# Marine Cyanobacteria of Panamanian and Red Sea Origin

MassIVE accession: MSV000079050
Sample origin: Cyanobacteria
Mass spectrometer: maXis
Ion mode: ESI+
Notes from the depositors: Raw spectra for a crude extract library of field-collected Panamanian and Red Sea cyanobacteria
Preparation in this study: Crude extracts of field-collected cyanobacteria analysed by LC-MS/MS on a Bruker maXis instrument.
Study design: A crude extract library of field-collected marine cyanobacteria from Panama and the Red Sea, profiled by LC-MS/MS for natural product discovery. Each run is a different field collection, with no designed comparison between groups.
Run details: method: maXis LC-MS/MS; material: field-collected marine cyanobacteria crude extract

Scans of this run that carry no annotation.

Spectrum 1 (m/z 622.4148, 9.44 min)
622.408 = 100%,
288.193 = 36%,
348.213 = 33%,
316.189 = 29%,
376.208 = 22%,
289.197 = 17%,
297.183 = 12%,
349.210 = 11%,
562.395 = 10%,
238.109 = 10%

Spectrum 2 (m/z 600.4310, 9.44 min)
266.212 = 100%,
504.383 = 90%,
522.396 = 82%,
541.407 = 80%,
540.403 = 64%,
505.391 = 56%,
349.256 = 53%,
267.217 = 32%,
523.397 = 32%,
98.061 = 30%

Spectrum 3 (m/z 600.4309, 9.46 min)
266.212 = 100%,
540.404 = 81%,
522.394 = 75%,
504.384 = 49%,
156.139 = 46%,
523.398 = 41%,
600.426 = 39%,
541.407 = 31%,
349.255 = 30%,
267.216 = 21%

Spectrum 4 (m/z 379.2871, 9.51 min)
379.282 = 100%,
377.321 = 20%,
376.319 = 11%,
377.176 = 6%,
340.223 = 4%,
339.217 = 4%,
105.021 = 4%,
251.056 = 4%,
100.074 = 3%,
205.107 = 3%

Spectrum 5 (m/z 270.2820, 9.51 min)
270.279 = 100%,
268.263 = 11%,
251.162 = 7%,
191.996 = 5%

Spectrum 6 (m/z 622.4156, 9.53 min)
288.194 = 100%,
622.410 = 78%,
348.215 = 57%,
316.189 = 46%,
376.210 = 22%,
562.386 = 20%,
289.198 = 15%,
349.218 = 14%,
317.192 = 13%,
232.167 = 6%

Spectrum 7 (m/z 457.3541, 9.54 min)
457.350 = 100%,
376.321 = 47%,
455.330 = 26%,
377.323 = 13%,
283.261 = 10%,
343.228 = 9%,
413.231 = 9%,
455.272 = 8%,
270.113 = 7%,
441.332 = 7%

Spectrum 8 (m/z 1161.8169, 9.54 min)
622.410 = 100%,
623.411 = 45%,
562.386 = 20%,
563.390 = 11%,
624.415 = 9%,
288.193 = 8%,
625.412 = 4%

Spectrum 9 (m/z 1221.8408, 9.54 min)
622.408 = 100%,
623.409 = 49%,
624.407 = 17%,
562.384 = 11%,
563.386 = 6%,
376.203 = 4%

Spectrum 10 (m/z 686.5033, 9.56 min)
686.495 = 100%,
572.388 = 22%,
683.477 = 10%,
584.447 = 9%,
303.136 = 8%,
683.921 = 8%,
573.386 = 8%,
669.495 = 7%,
313.266 = 7%,
376.315 = 7%

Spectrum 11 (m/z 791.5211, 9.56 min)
376.317 = 100%,
437.242 = 88%,
184.071 = 84%,
319.177 = 71%,
387.242 = 67%,
385.219 = 62%,
787.466 = 61%,
135.106 = 60%,
433.290 = 58%,
718.418 = 58%

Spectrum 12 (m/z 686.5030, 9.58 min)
686.495 = 100%,
572.389 = 37%,
684.471 = 19%,
683.494 = 17%,
415.276 = 11%,
298.171 = 9%,
631.434 = 9%,
467.344 = 9%,
187.113 = 8%,
628.543 = 8%
